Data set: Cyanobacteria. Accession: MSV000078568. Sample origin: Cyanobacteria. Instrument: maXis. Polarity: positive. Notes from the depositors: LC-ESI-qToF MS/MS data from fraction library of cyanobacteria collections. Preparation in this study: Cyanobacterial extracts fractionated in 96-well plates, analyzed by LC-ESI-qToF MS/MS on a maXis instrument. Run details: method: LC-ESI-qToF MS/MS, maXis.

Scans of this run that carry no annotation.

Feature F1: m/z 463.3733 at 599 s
109.0973 5
109.9680 6
125.0546 5
153.0517 6
163.0746 5
166.0585 6
191.0574 7
219.1019 6
226.9452 5
233.1552 5
265.9564 5
288.1650 5
347.1466 5
364.2246 6
388.3127 5
389.2113 5
393.2077 5
416.1996 5
421.2334 5
461.1264 5
461.3553 5
463.3736 100

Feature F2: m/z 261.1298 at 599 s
117.1121 6
139.1151 6
201.1631 7
208.1617 5
225.1979 5
258.2713 6
259.0797 13
259.2916 11
261.1303 100

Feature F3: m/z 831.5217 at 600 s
109.1036 8
313.2712 12
357.1948 11
358.2241 7
415.1593 7
437.2293 7
457.2070 8
475.3125 7
497.3054 31
503.3597 7
569.3265 10
623.3853 7
631.3448 10
703.4324 14
755.4886 12
785.4791 49
786.4844 12
787.4844 13
788.4797 9
815.5123 8
829.4832 9
831.5231 100

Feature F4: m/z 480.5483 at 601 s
119.0847 5
166.0902 4
199.0993 4
220.0309 4
221.0004 4
243.2890 5
263.0851 5
270.3106 4
308.2762 4
311.1870 4
335.2611 4
345.2321 3
347.0021 5
348.3864 4
349.2328 16
350.2336 9
377.2656 4
396.1450 4
422.4640 4
478.3095 4
478.5302 4
480.5478 100

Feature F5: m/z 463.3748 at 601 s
133.0992 10
226.9547 20
283.1094 9
301.1263 10
321.1704 10
373.9021 10
375.2464 10
377.1844 10
385.2322 9
390.2003 12
393.2011 16
403.1478 10
407.2102 9
419.2139 12
421.3193 9
428.7215 13
445.3212 8
463.3728 100

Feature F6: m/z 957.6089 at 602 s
108.0541 7
111.0434 7
226.9459 14
265.9627 7
395.2775 8
480.5396 9
481.5501 7
483.3180 8
508.5648 12
508.5897 9
524.3330 7
593.5266 11
631.5003 8
701.3779 10
702.3909 8
775.3146 8
795.5511 9
894.4373 8
954.5880 11
954.8049 8
955.5936 12
957.6093 100

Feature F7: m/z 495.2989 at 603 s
113.0913 1
158.9604 1
181.1236 1
226.9506 5
270.3099 1
278.1013 1
288.1310 1
307.1342 1
362.9681 1
363.9357 1
383.9710 1
405.0518 1
452.4813 1
455.1236 1
475.3139 1
492.2907 1
492.5467 2
492.8008 1
493.2829 1
493.3429 2
493.5454 1
495.2979 100

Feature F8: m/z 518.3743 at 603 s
117.0969 6
158.9629 5
159.9683 6
215.1425 5
224.2340 6
249.0641 10
305.1265 39
306.1300 13
333.1140 6
361.1915 61
362.1936 26
363.1970 5
413.2630 9
417.2528 18
418.2572 15
473.3152 100
474.3192 39
475.3185 14
476.0151 6
486.2921 6
515.8043 6
518.3775 23

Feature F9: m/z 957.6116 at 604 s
185.0149 12
279.1645 10
281.0565 11
361.1654 9
417.2567 14
475.3293 9
480.5519 38
481.5553 31
482.5394 9
483.3046 10
484.3120 9
486.4940 9
497.3444 9
498.9125 9
512.2845 8
573.4358 9
659.3640 9
701.3672 23
909.5602 9
929.8044 9
955.5783 8
957.6069 100

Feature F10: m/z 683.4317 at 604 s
210.1217 10
215.1192 8
224.8842 9
226.9526 15
237.1470 8
289.1725 9
295.1634 9
296.1833 8
310.1202 8
345.9088 8
393.2896 8
485.3358 8
488.8763 10
495.2992 9
564.2977 8
566.3279 9
609.4244 8
613.3378 10
619.4741 9
640.0718 8
681.5607 8
683.4314 100

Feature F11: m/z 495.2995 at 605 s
124.8366 1
226.9505 3
277.1167 1
362.9277 1
396.2360 1
448.1027 1
452.4758 1
453.4848 1
474.8958 1
487.2718 1
492.2684 1
492.5478 1
493.5468 1
495.2992 100

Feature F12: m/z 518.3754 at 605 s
200.8922 6
230.1078 6
249.0650 27
263.1529 5
270.3105 6
273.1221 5
305.1293 53
361.1917 61
362.1948 22
394.2496 6
417.2554 20
418.2581 8
451.3752 10
452.3653 10
473.2274 6
473.3159 100
474.3167 38
475.3258 10
515.2799 5
515.3664 5
516.3835 5
518.3707 27

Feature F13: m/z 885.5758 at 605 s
215.1485 3
226.9500 15
410.4709 20
411.1825 4
411.4729 5
413.2643 40
414.2742 18
415.3554 4
451.3727 5
452.3805 4
455.2725 4
456.3314 4
480.5487 4
494.5653 20
495.2988 100
495.5700 6
496.2995 32
496.5595 4
497.3017 11
566.8895 4
816.5316 4
885.5768 6

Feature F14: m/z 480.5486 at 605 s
227.2545 3
270.3236 4
315.2059 3
320.2187 3
334.8020 3
337.7547 3
355.2253 3
365.2014 3
404.7798 3
407.2060 3
409.2328 3
410.1432 3
413.2613 6
414.2688 4
422.1366 3
431.4084 3
437.9106 3
443.9707 3
477.3583 3
478.1579 3
478.5350 4
480.5476 100

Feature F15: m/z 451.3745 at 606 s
54.9789 6
133.1037 8
200.1989 5
226.9726 7
228.2258 4
268.9607 5
284.2893 4
371.1482 5
413.2083 5
413.2623 24
414.2725 9
419.7518 4
434.2365 5
439.1068 5
448.2671 6
449.2085 7
449.2859 4
451.3747 100

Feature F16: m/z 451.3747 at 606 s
94.0627 3
210.1133 4
228.2278 4
229.2362 4
299.3090 3
311.2187 3
313.3184 3
395.1316 3
399.4518 3
407.3187 4
413.2675 11
414.2674 5
419.2527 3
437.4029 3
446.2805 3
448.7731 4
449.1917 2
449.2898 3
449.3411 3
451.3760 100

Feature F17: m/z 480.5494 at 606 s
141.0894 4
155.0701 3
158.9707 5
177.1070 4
222.0372 4
228.2652 4
242.2824 4
254.7459 4
315.1460 4
320.1797 4
348.1636 4
357.2390 3
367.1669 5
411.2688 4
413.2624 4
450.4232 3
459.7983 6
477.2890 4
477.3537 4
478.3113 4
478.5331 4
480.5492 100

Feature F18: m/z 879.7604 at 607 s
451.3752 100
452.3761 32
453.3795 13
494.5534 3
651.4663 4
653.4608 3
815.5284 3
876.5087 4

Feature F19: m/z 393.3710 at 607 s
109.0986 44
124.1415 18
133.0809 18
138.1357 18
141.1603 16
149.0235 67
150.0283 18
158.9606 15
226.9487 21
267.2629 21
272.1495 20
277.2825 18
280.1767 21
326.9713 16
353.1578 19
390.3353 20
391.1458 16
391.1927 30
391.2778 100

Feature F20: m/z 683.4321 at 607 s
46.9036 10
151.1592 7
173.0121 12
205.1233 9
232.8059 8
257.0925 8
262.9658 7
313.2867 7
327.0901 8
341.3601 7
375.2272 9
425.3982 8
469.9471 8
570.5377 8
577.5045 9
585.3320 10
598.3082 7
613.3469 9
679.4395 13
680.4605 24
681.3831 11
683.4312 100

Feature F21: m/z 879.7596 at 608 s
215.0903 6
217.0945 5
226.9491 14
235.1379 6
290.0638 5
331.1812 5
413.2288 5
451.3746 100
452.3766 37
453.3841 12
456.8412 5
490.3920 6
514.3777 6
587.3080 5
624.3392 5
633.4553 8
651.4661 6
652.4666 9
675.8010 5
815.5214 7
829.5113 5
877.4962 7

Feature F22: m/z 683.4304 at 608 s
200.1060 9
226.9487 10
246.0974 9
259.1102 9
282.0154 12
299.0818 10
303.1364 11
319.2793 9
328.2033 9
348.2862 10
410.0790 9
430.9127 12
451.1924 9
465.2345 9
541.3598 8
609.2484 9
651.9354 9
668.9061 10
680.4610 13
681.4233 10
681.4693 13
683.4302 100

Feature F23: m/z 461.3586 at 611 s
133.0924 3
166.0826 3
204.1041 3
216.0898 3
226.9518 3
256.9649 3
292.1522 3
323.8370 4
337.1590 3
374.9151 4
377.8651 3
388.9014 3
390.2096 4
392.9902 3
393.2112 3
394.2025 3
396.8685 3
399.4399 3
401.7385 4
458.1951 3
459.3375 3
461.3597 100

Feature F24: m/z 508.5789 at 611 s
155.1445 4
172.0736 4
235.1257 5
256.2699 4
269.3037 4
286.3066 4
293.2112 3
306.8960 4
313.2797 4
340.7390 3
431.3467 5
433.2420 4
437.0950 4
441.2577 4
450.4909 4
471.7827 5
505.2800 4
505.3645 4
506.2129 4
506.2699 4
506.5696 6
508.5809 100

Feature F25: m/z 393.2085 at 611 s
146.0521 8
149.0281 8
152.0341 10
213.0867 9
229.0736 7
229.0947 6
292.2883 6
319.2864 7
322.7884 8
322.9851 8
325.0667 7
359.3300 8
390.2694 6
391.1301 8
391.1906 13
391.2797 15
393.2086 100

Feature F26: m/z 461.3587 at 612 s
88.0075 2
106.9481 2
127.1444 2
189.0463 2
191.0878 2
213.1622 1
226.9480 1
275.1060 1
305.1843 2
320.9387 2
329.0331 2
375.2002 2
378.2017 2
392.9940 2
393.2053 4
394.2221 2
455.1156 1
457.3986 1
458.8129 2
459.2934 2
459.3441 2
461.3585 100

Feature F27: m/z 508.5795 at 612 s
127.0389 3
141.9749 3
172.0292 3
205.1147 3
211.1445 3
230.0415 3
252.8751 3
254.2791 6
256.2956 4
257.2904 3
258.2810 3
282.3263 3
304.9653 4
327.2088 3
352.4139 3
373.9098 3
417.7441 4
435.2576 3
439.8121 3
505.3234 3
505.4473 3
508.5802 100

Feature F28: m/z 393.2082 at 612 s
90.9729 6
111.0770 6
149.0280 8
158.9616 7
179.9819 6
194.0902 6
217.1003 6
238.9099 8
243.2269 5
260.8913 7
297.2499 7
313.1422 5
353.1765 7
390.6932 6
393.2101 100

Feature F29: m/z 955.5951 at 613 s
163.1537 11
189.0930 11
225.1146 11
315.2311 10
327.2884 10
328.1495 11
430.9213 10
480.5516 10
494.5676 22
522.5801 14
523.5987 10
526.1404 10
610.4974 10
629.3777 10
635.5143 10
638.3021 12
699.3635 11
816.5220 12
951.5317 16
953.5997 12
953.6831 19
955.5963 100

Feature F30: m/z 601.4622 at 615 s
151.1592 4
155.0701 4
226.9486 4
230.1261 4
257.0926 4
265.9658 4
274.2419 4
277.2130 4
286.2426 5
319.2474 5
372.2262 4
469.9187 5
473.4314 5
531.3759 4
532.3719 4
533.3322 5
568.8610 4
598.5271 5
598.8976 4
599.3412 5
599.4081 10
601.4637 100

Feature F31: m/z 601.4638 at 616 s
158.9611 9
199.1445 4
215.1459 5
226.9516 8
252.8690 4
261.1102 4
280.2603 4
342.2325 4
350.1909 5
357.1716 4
362.9279 7
369.2257 4
395.0528 5
401.9481 4
431.9300 4
519.1287 4
535.2325 4
598.3428 4
598.3768 9
599.3334 6
599.3911 6
601.4643 100

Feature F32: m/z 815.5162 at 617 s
124.0485 11
129.9812 8
156.0731 9
202.9543 9
223.2045 9
226.9789 8
242.9355 9
314.9343 9
333.1947 9
337.1446 9
337.8466 10
362.9234 8
413.2736 10
498.8958 11
545.7360 9
595.3669 9
608.8930 18
795.9850 9
812.5439 14
813.0451 9
813.5117 14
815.5167 100

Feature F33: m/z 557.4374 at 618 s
95.0848 3
129.9812 3
226.9477 3
287.1494 3
289.1022 3
289.9251 3
292.3057 4
295.1881 3
297.0719 3
305.2395 4
350.3251 4
352.9302 4
427.2316 4
471.2112 4
497.3812 5
516.3528 3
517.2803 3
537.4683 3
554.3819 4
555.3025 4
555.4111 4
557.4388 100

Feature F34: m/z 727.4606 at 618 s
121.0630 8
134.0195 10
226.9498 13
241.1273 9
252.8705 8
253.8829 7
335.0977 9
452.8898 10
491.3230 8
510.2337 10
579.8226 8
592.8334 10
598.4891 8
615.0599 8
620.3677 7
657.3773 8
663.4078 8
686.4578 8
724.5601 10
725.5251 8
725.5948 8
727.4613 100

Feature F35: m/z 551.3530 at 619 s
80.0852 9
116.0848 8
133.0831 9
136.1173 9
143.1799 9
188.1033 8
245.2238 10
265.9609 8
271.1522 12
299.0404 9
385.1619 8
402.1613 9
433.4407 8
478.5594 9
481.2575 22
482.2631 14
483.2733 9
515.2581 8
535.4505 22
536.4548 17
548.9064 13
551.3553 100

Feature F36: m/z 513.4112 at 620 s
158.9763 2
195.1345 2
226.9505 4
227.2010 2
231.0573 2
238.9257 3
243.9387 4
267.0649 2
460.2430 2
474.1035 2
476.0078 2
492.5435 3
493.5492 3
500.9344 3
507.3203 2
509.5912 3
510.2699 3
510.5721 5
511.2898 2
511.3586 3
511.5562 4
513.4127 100

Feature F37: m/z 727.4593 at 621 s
191.1074 9
205.1322 9
220.0668 8
252.8787 10
271.0708 9
274.9810 9
320.8655 13
324.8877 8
331.1889 8
429.2582 10
456.8327 8
457.8635 9
474.7971 9
481.1457 8
493.5625 8
519.8413 9
565.4016 11
685.4283 16
693.3984 11
725.4851 13
725.5548 13
727.4591 100

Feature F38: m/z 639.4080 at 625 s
122.1195 63
133.1243 56
142.0896 55
150.1595 53
155.1392 54
158.9933 54
168.0593 53
176.1461 54
281.1815 54
283.3184 90
287.1907 51
326.2507 53
329.1333 56
345.3661 66
375.2350 58
448.4059 53
505.4439 55
569.4312 100
593.9210 59
603.5697 55
636.5267 54
637.6229 85

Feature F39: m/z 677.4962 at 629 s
65.0060 8
139.1127 11
185.0718 9
257.0986 11
283.1660 9
285.2631 9
301.2123 8
369.1025 8
404.9196 11
406.9527 8
408.1581 8
472.9177 10
497.3000 8
505.2308 9
611.6571 9
613.3422 12
656.6487 8
661.6360 9
674.6119 9
675.3330 8
675.4818 9
677.4976 100

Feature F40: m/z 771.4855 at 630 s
133.0165 18
158.9946 40
167.1343 18
226.9966 100
282.2107 24
310.2267 19
369.2787 17
389.2918 19
431.0006 33
433.0107 19
441.3946 19
465.4464 19
499.0035 32
522.6992 19
566.9948 39
597.4776 20
602.4361 19
635.8757 18
685.5350 18
703.0098 19
769.5943 41
769.6726 26

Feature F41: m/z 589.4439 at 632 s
137.1275 67
173.1121 47
185.0726 51
247.2495 51
251.1832 47
252.9245 49
266.0150 58
279.2828 56
305.1504 53
306.9543 56
386.2585 48
391.2940 48
447.3537 52
456.9421 100
514.5793 47
523.4572 47
541.0138 48
542.5891 62
551.9301 51
586.7056 59
587.3941 52
587.6709 68

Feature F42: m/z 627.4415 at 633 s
86.0707 8
147.0541 7
149.0958 7
158.9587 6
226.9505 11
286.1040 6
304.2076 6
317.1804 6
340.3608 6
343.1859 6
349.2669 6
420.8123 6
421.2002 6
441.2841 5
464.5256 5
490.7791 5
548.8496 7
566.8962 9
589.1799 5
623.3620 6
625.4004 8
627.4410 100

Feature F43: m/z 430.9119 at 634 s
107.0797 7
158.9607 26
176.1122 6
213.1590 6
226.9487 100
228.9617 8
247.1315 7
292.8631 6
365.1060 7
389.2776 11
416.2437 6
418.0445 6
418.2562 6
428.2236 15
428.2781 7
428.4448 7
429.1694 24
429.2384 9
429.2700 11
429.3189 17

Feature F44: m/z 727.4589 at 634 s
132.9888 7
162.0492 7
227.9479 6
252.8815 6
257.0378 6
285.0580 6
292.2265 6
320.8616 11
425.1225 6
453.8824 6
456.8405 6
504.4510 6
550.7817 6
565.3051 6
594.9284 7
602.4991 8
642.3749 7
657.3693 13
685.4210 7
694.6178 6
725.5176 7
727.4592 100

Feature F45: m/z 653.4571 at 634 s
101.0561 11
137.1337 9
146.9986 7
158.9709 8
171.1008 7
173.0721 7
226.9515 7
249.2009 7
270.9880 10
271.1977 7
349.1590 6
352.3124 7
362.9262 10
478.5282 7
491.4231 7
508.3861 8
583.3151 7
635.5377 7
649.4434 8
649.7457 7
651.4535 7
653.4601 100

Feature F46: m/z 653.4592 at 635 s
152.1539 5
179.0694 6
221.1418 5
226.9473 13
231.0805 5
252.8649 4
254.1674 4
379.9251 7
430.9099 5
447.9066 5
460.9330 5
470.4249 4
539.4104 4
587.3448 4
620.4081 6
621.4265 6
629.2855 5
650.4547 6
651.2301 7
651.3406 5
651.4610 6
653.4571 100

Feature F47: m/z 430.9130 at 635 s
158.9639 31
177.1133 5
184.8958 10
193.0844 14
226.9500 100
227.0009 10
227.9559 9
228.9562 11
231.0775 6
268.3011 9
320.8629 7
384.9109 9
410.3882 6
415.2566 8
428.2301 10
428.3289 14
428.7368 9
429.1752 19
429.2201 15
429.3140 12

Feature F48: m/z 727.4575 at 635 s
129.9716 9
158.9635 14
226.9467 16
245.1079 8
252.8740 16
294.9384 9
320.8620 11
321.8711 9
341.2966 9
347.2830 11
349.1809 8
445.2833 10
524.8309 11
536.4791 9
602.5079 15
657.4845 8
685.4240 11
709.5732 8
724.4935 10
725.4465 9
725.6173 8
727.4562 100

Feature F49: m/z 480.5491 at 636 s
188.0978 2
210.1103 2
216.9213 2
229.2843 2
251.2413 2
254.2853 2
276.1533 2
283.1762 2
311.1482 2
353.4344 2
395.1827 2
441.2980 30
442.2988 8
459.3116 2
462.1740 2
477.2841 3
478.2412 2
478.2881 2
478.4044 2
478.5243 2
478.5650 2
480.5487 100

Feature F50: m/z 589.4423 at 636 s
107.9672 8
147.0808 8
158.9680 8
173.0786 29
193.0959 9
211.1126 7
290.2805 8
304.1593 8
309.0733 8
310.1309 7
388.8518 9
421.1843 7
453.1897 7
522.8349 9
524.4335 9
525.2845 15
525.3683 7
586.4083 10
586.6372 8
587.3405 8
587.5356 10
589.4417 100

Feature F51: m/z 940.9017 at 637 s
158.9618 6
226.9505 9
245.0772 6
261.1548 6
362.9272 6
401.9216 6
442.2957 6
469.1576 6
502.3285 10
515.0049 6
522.3572 7
522.5935 100
522.8167 7
523.5980 30
524.6037 12
525.3030 7
526.3359 7
665.7795 6
669.4307 6
739.5104 6
809.8745 6
937.6505 6

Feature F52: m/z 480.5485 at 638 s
141.1464 4
151.1252 4
166.0906 4
210.0445 3
227.1711 3
228.9987 3
232.1387 5
242.2927 3
277.9131 3
335.0276 3
352.9417 3
364.3243 3
365.1225 3
406.4563 3
415.1455 3
441.2958 32
442.2978 8
443.3011 3
477.2812 4
478.3889 3
478.4749 3
480.5505 100

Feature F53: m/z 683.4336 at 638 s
155.0679 7
199.9966 6
219.0553 7
226.9566 9
267.1398 7
305.1572 7
324.3177 7
327.1843 7
362.9288 11
388.8590 7
429.1553 7
557.2769 11
561.3862 6
603.9945 8
613.3394 8
614.3321 7
623.3362 7
646.4192 10
679.4827 8
681.4216 7
681.4954 8
683.4337 100

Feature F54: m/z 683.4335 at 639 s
111.1129 7
129.9835 7
139.0684 8
215.0876 10
260.1175 7
263.1225 7
270.0820 9
305.1534 8
306.1521 8
317.9261 8
393.2590 7
421.2627 9
438.2488 8
521.4488 7
522.8405 7
564.8242 7
593.4456 9
607.4082 7
614.3493 13
680.4469 13
680.9754 8
683.4308 100

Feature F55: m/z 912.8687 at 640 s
226.9496 13
256.9525 8
265.0714 9
265.9644 9
317.1636 8
378.8838 8
430.9121 8
433.2425 9
460.0764 11
477.3722 8
487.0983 10
492.5503 9
494.5670 100
495.5672 47
496.5670 24
567.3576 8
583.2478 21
625.3847 9
762.8531 9
768.3603 9
791.3840 9
899.4620 10

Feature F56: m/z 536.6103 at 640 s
135.1137 8
170.1963 7
174.9417 6
197.9720 7
226.9512 12
240.2717 11
240.7872 11
259.0334 7
265.9607 34
270.3041 6
271.2015 8
284.8094 6
388.3011 7
464.3935 6
467.1813 8
501.4238 7
520.5851 9
533.2539 9
533.3593 8
534.2747 7
534.3779 12
536.6126 100

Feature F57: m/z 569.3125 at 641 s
158.9617 18
159.0811 8
174.1292 7
226.9502 53
238.9408 6
241.1703 6
264.2746 6
283.0860 6
294.9280 8
300.9641 7
362.9278 26
430.9161 14
511.2587 6
527.4603 9
544.8665 7
550.5547 6
566.3719 8
566.5198 6
567.0204 7
567.3177 8
567.3638 6
569.3129 100

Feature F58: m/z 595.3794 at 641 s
139.0730 7
142.9276 9
173.0791 7
177.1600 8
184.8880 7
226.9494 14
261.2226 8
294.9417 8
362.0743 7
400.2717 8
430.9004 10
441.2953 8
457.2838 8
495.2656 14
525.2812 16
529.4323 10
538.6218 8
577.5620 9
593.1443 8
593.3462 9
593.4609 16
595.3812 100

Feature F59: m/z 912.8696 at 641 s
226.9479 19
372.2107 12
387.0275 11
415.0515 21
417.0611 11
430.9104 12
436.9535 12
449.8321 12
457.0923 10
492.5390 11
494.5623 100
495.5685 50
496.5645 17
502.8822 10
568.8893 11
583.2469 15
711.3007 10
735.5166 14
751.3300 13
806.4916 12
899.4549 13
910.5980 12

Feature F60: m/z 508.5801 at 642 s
75.8848 2
140.1148 2
256.2966 2
259.1200 2
284.3291 2
306.8964 3
339.2162 2
381.1855 2
392.1742 2
394.2882 2
421.2246 2
437.2312 4
438.2478 2
441.3000 7
442.3033 3
482.9107 2
505.3429 2
506.3126 2
506.4044 2
506.5616 3
506.7851 2
508.5823 100

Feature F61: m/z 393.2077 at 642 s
90.9730 7
168.1126 8
172.1181 7
287.0684 6
303.1921 7
329.7017 11
356.8858 9
377.1809 8
391.1973 6
391.3745 6
393.2090 100

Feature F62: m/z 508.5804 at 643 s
158.9617 2
179.9686 2
252.1889 2
256.3058 3
268.3053 2
270.3120 3
284.2997 3
303.3064 2
306.8958 3
327.1910 2
421.2146 3
437.2386 3
441.2950 9
442.2943 6
443.8035 2
464.5201 2
481.3984 2
488.5208 2
495.2348 2
506.3543 2
506.5594 5
508.5819 100

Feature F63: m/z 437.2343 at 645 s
78.9440 6
127.1130 6
129.9834 5
137.0967 6
149.0329 5
150.0649 6
179.0994 6
185.8961 7
232.1050 6
242.9323 6
252.8847 5
253.8763 7
257.9582 7
284.8234 6
367.1632 5
374.2641 7
376.2690 6
399.3008 5
434.2913 9
434.8385 8
435.3016 6
437.2334 100
